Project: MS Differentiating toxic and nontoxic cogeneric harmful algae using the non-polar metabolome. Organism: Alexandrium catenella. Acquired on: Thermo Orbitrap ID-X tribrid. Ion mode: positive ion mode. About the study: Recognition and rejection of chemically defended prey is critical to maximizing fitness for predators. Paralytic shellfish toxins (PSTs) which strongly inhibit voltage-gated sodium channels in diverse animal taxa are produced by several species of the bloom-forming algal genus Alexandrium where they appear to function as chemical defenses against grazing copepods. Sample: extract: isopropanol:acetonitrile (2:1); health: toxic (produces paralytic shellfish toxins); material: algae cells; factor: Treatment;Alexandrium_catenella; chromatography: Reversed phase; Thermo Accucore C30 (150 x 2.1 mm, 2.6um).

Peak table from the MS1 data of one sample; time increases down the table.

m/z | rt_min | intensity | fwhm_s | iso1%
958.771 | 5.99 | 9.5e5 | 4 | 60
888.693 | 5.99 | 4.9e5 | 4 | 59
917.579 | 6.01 | 4.8e5 | 4 | 61
1070.823 | 6.02 | 4.4e5 | 4 | 62
973.566 | 6.04 | 1.6e6 | 5 | 78
951.584 | 6.04 | 1.5e6 | 5 | 69
891.527 | 6.04 | 9.8e5 | 5 | 56
1038.689 | 6.04 | 6.9e5 | 4 | 71
1052.705 | 6.04 | 4.6e5 | 4 | 72
1084.839 | 6.05 | 1.9e6 | 5 | 70
982.770 | 6.08 | 5.2e5 | 6 | 80
996.786 | 6.08 | 4.0e5 | 6 | 63
938.708 | 6.09 | 3.8e6 | 6 | 71
966.739 | 6.09 | 3.6e6 | 6 | 63
943.663 | 6.09 | 1.9e6 | 6 | 62
413.266 | 6.09 | 8.6e5 | 27 | -
965.719 | 6.09 | 5.6e5 | 6 | 44
568.566 | 6.15 | 7.3e5 | 5 | 45
923.637 | 6.16 | 8.6e5 | 17 | 62
946.713 | 6.17 | 1.3e6 | 8 | 63
852.614 | 6.17 | 8.5e5 | 4 | 68
892.666 | 6.17 | 8.4e5 | 15 | 56
1268.949 | 6.17 | 6.7e5 | 3 | 71
1404.913 | 6.18 | 3.6e6 | 4 | 92
918.682 | 6.18 | 2.6e6 | 5 | 57
666.687 | 6.18 | 1.8e6 | 6 | 44
652.672 | 6.18 | 1.7e6 | 6 | 44
891.527 | 6.18 | 1.5e6 | 5 | 82
610.625 | 6.18 | 6.9e5 | 7 | 43
1875.097 | 6.18 | 5.0e5 | 4 | 78
565.567 | 6.19 | 3.8e6 | 5 | 42
907.522 | 6.19 | 2.9e6 | 4 | 74
1934.151 | 6.19 | 2.2e6 | 4 | 159
904.702 | 6.19 | 5.8e5 | 4 | 65
1057.549 | 6.19 | 4.1e5 | 7 | -
989.561 | 6.20 | 3.2e6 | 6 | 66
1057.686 | 6.21 | 1.0e6 | 5 | 36
876.671 | 6.21 | 8.8e5 | 7 | 61
1071.702 | 6.21 | 8.8e5 | 6 | -
636.556 | 6.21 | 7.8e5 | 5 | 53
1082.715 | 6.21 | 5.9e5 | 6 | 69
1415.806 | 6.21 | 5.2e5 | 4 | 66
972.587 | 6.21 | 4.9e5 | 4 | -
952.724 | 6.21 | 1.0e6 | 5 | 72
980.754 | 6.22 | 8.1e5 | 4 | 77
1432.833 | 6.22 | 5.3e5 | 5 | 98
1046.745 | 6.22 | 4.9e5 | 7 | 77
920.698 | 6.23 | 8.7e5 | 9 | -
957.679 | 6.23 | 6.2e5 | 4 | 59
1006.771 | 6.24 | 8.9e5 | 4 | 76
930.718 | 6.24 | 8.8e5 | 12 | 64
978.739 | 6.24 | 8.3e5 | 5 | 60
1048.818 | 6.24 | 5.9e5 | 5 | 65
837.517 | 6.25 | 1.1e6 | 4 | 82
983.694 | 6.25 | 6.3e5 | 4 | 69
1066.722 | 6.26 | 3.5e6 | 4 | 63
793.578 | 6.26 | 5.5e5 | 6 | 99
554.551 | 6.28 | 6.7e5 | 5 | 44
1060.818 | 6.28 | 4.6e5 | 4 | 65
906.680 | 6.28 | 4.4e5 | 5 | 66
815.591 | 6.29 | 4.6e5 | 5 | 85
925.488 | 6.31 | 1.2e6 | 4 | 69
907.642 | 6.31 | 5.4e5 | 8 | -
948.729 | 6.31 | 4.5e5 | 13 | -
943.499 | 6.32 | 3.9e6 | 4 | 73
959.493 | 6.32 | 3.3e6 | 4 | 70
1030.603 | 6.32 | 6.5e5 | 3 | 67
874.656 | 6.32 | 5.8e5 | 10 | 62
965.481 | 6.32 | 5.0e5 | 4 | 65
905.627 | 6.32 | 4.6e5 | 7 | 60
914.708 | 6.32 | 4.5e5 | 5 | 60
944.734 | 6.32 | 4.1e5 | 8 | 59
686.572 | 6.33 | 3.4e6 | 6 | 53
866.708 | 6.33 | 1.7e6 | 4 | 54
691.527 | 6.33 | 8.4e5 | 6 | 44
984.786 | 6.33 | 6.3e5 | 4 | 63
714.603 | 6.33 | 5.1e5 | 5 | 52
1012.637 | 6.33 | 4.6e5 | 4 | 57
984.765 | 6.33 | 4.2e5 | 6 | 70
1110.854 | 6.33 | 4.2e5 | 4 | 93
908.755 | 6.33 | 3.6e6 | 4 | 59
838.677 | 6.33 | 2.1e6 | 4 | 60
922.771 | 6.33 | 1.9e6 | 4 | 63
1010.796 | 6.33 | 5.9e5 | 6 | -
940.722 | 6.33 | 5.8e5 | 3 | 75
900.672 | 6.34 | 1.1e6 | 7 | 57
1571.052 | 6.34 | 9.4e5 | 5 | 109
928.703 | 6.34 | 8.8e5 | 7 | 58
843.632 | 6.34 | 6.6e5 | 4 | 59
970.749 | 6.34 | 5.7e5 | 8 | 74
802.656 | 6.34 | 4.1e5 | 4 | 39
1011.805 | 6.35 | 7.6e5 | 4 | 29
900.729 | 6.35 | 5.7e5 | 5 | 64
800.604 | 6.35 | 5.5e5 | 2 | -
1008.786 | 6.36 | 2.5e6 | 4 | 76
938.708 | 6.36 | 1.8e6 | 4 | 65
1022.802 | 6.36 | 1.7e6 | 4 | 65
966.739 | 6.36 | 1.3e6 | 4 | 60
480.514 | 6.36 | 6.6e5 | 4 | 46
943.664 | 6.36 | 5.7e5 | 3 | 56
1142.754 | 6.36 | 4.3e5 | 5 | 67
969.679 | 6.37 | 6.0e5 | 4 | 57
1034.802 | 6.38 | 3.0e6 | 4 | 75
992.755 | 6.38 | 1.4e6 | 4 | 73
990.776 | 6.38 | 4.2e5 | 4 | -
964.724 | 6.39 | 2.4e6 | 4 | 62
1048.818 | 6.39 | 2.1e6 | 4 | 65
976.760 | 6.39 | 5.0e5 | 5 | 81
905.640 | 6.39 | 4.7e5 | 4 | -
883.585 | 6.40 | 2.3e6 | 4 | 60
948.708 | 6.40 | 1.4e6 | 4 | 56
962.724 | 6.40 | 7.4e5 | 4 | 81
920.698 | 6.40 | 6.1e5 | 8 | -
866.630 | 6.40 | 5.5e5 | 3 | 54
842.687 | 6.40 | 5.3e5 | 4 | 57
696.578 | 6.40 | 5.1e5 | 7 | 38
892.666 | 6.40 | 5.1e5 | 4 | -
1096.839 | 6.40 | 4.4e5 | 7 | 72
966.572 | 6.41 | 2.5e6 | 4 | -
970.580 | 6.41 | 2.0e6 | 4 | 38
989.561 | 6.41 | 1.6e6 | 4 | 75
1071.701 | 6.41 | 5.1e5 | 4 | 43
1875.097 | 6.41 | 4.4e5 | 3 | 69
1068.700 | 6.42 | 4.6e6 | 4 | 82
1070.823 | 6.42 | 2.2e6 | 4 | 71
907.522 | 6.42 | 9.2e5 | 4 | 70
1092.738 | 6.42 | 7.2e5 | 4 | 74
868.703 | 6.42 | 5.1e5 | 4 | 59
1090.755 | 6.42 | 4.4e5 | 3 | 70
852.693 | 6.43 | 8.5e5 | 5 | 55
962.802 | 6.43 | 5.3e5 | 4 | 60
1335.849 | 6.43 | 4.6e5 | 4 | 100
738.625 | 6.43 | 4.1e5 | 7 | 66
948.786 | 6.44 | 1.2e6 | 4 | 62
857.648 | 6.44 | 7.2e5 | 4 | 51
854.630 | 6.44 | 5.7e5 | 5 | 64
936.786 | 6.44 | 4.2e5 | 3 | 58
878.708 | 6.44 | 1.5e6 | 4 | 50
883.664 | 6.44 | 1.3e6 | 3 | 60
906.740 | 6.44 | 1.1e6 | 4 | 61
904.703 | 6.44 | 6.3e5 | 6 | -
1162.886 | 6.44 | 4.3e5 | 4 | 73
832.241 | 6.45 | 3.6e6 | 4 | 68
1160.003 | 6.45 | 1.4e6 | 3 | 73
413.266 | 6.45 | 7.9e5 | 6 | -
859.252 | 6.45 | 6.6e5 | 3 | 60
591.496 | 6.46 | 2.2e6 | 3 | 36
1094.754 | 6.46 | 8.4e5 | 4 | 74
960.787 | 6.46 | 5.8e5 | 6 | 81
551.503 | 6.46 | 5.0e5 | 3 | 46
974.802 | 6.46 | 4.7e5 | 6 | -
972.765 | 6.46 | 4.3e5 | 8 | 68
1186.018 | 6.47 | 3.5e6 | 3 | 74
586.541 | 6.47 | 1.9e6 | 4 | 26
1066.755 | 6.47 | 1.0e6 | 4 | 74
890.708 | 6.48 | 9.5e5 | 4 | 68
1181.063 | 6.48 | 8.6e5 | 3 | 90
888.671 | 6.48 | 4.2e5 | 4 | 73
872.698 | 6.48 | 4.2e5 | 6 | 53
577.519 | 6.49 | 4.1e6 | 3 | 33
1207.079 | 6.49 | 2.6e6 | 3 | 78
640.588 | 6.49 | 1.0e6 | 3 | 45
339.289 | 6.49 | 9.9e5 | 5 | 20
313.274 | 6.49 | 9.5e5 | 4 | 20
876.671 | 6.49 | 9.4e5 | 7 | 80
1104.063 | 6.49 | 9.4e5 | 2 | 55
1010.802 | 6.49 | 6.7e5 | 6 | 76
595.530 | 6.49 | 5.9e5 | 4 | 48
899.818 | 6.49 | 5.3e5 | 3 | 72
1024.818 | 6.49 | 4.8e5 | 6 | 68
610.661 | 6.50 | 3.4e6 | 4 | 34
902.687 | 6.50 | 1.7e6 | 7 | 75
940.724 | 6.50 | 1.3e6 | 5 | 73
748.609 | 6.50 | 6.6e5 | 5 | 47
554.598 | 6.50 | 5.6e5 | 3 | -
1072.760 | 6.50 | 4.8e5 | 11 | 89
1248.901 | 6.50 | 4.7e5 | 4 | 94
950.745 | 6.50 | 4.6e5 | 9 | 60
1238.050 | 6.51 | 3.0e6 | 3 | 94
922.714 | 6.51 | 1.5e6 | 10 | 57
743.559 | 6.51 | 1.1e6 | 4 | 52
685.499 | 6.51 | 8.7e5 | 4 | 34
1233.095 | 6.51 | 7.2e5 | 3 | 68
907.643 | 6.51 | 6.2e5 | 4 | 57
951.668 | 6.51 | 5.2e5 | 13 | -
643.527 | 6.52 | 3.5e6 | 4 | 55
535.556 | 6.52 | 1.5e6 | 4 | 38
930.718 | 6.52 | 1.2e6 | 10 | -
748.567 | 6.52 | 1.0e6 | 7 | 44
838.677 | 6.52 | 7.7e5 | 4 | 53
816.614 | 6.52 | 6.6e5 | 3 | 56
903.563 | 6.52 | 6.1e5 | 4 | 60
864.693 | 6.53 | 2.4e6 | 3 | 61
603.535 | 6.53 | 1.1e6 | 4 | 44
1264.065 | 6.53 | 8.8e5 | 3 | 84
769.574 | 6.53 | 8.0e5 | 3 | 42
622.661 | 6.53 | 7.7e5 | 4 | 48
636.677 | 6.53 | 6.9e5 | 4 | 45
1774.407 | 6.53 | 5.7e5 | 2 | 50
908.755 | 6.53 | 5.4e5 | 3 | 72
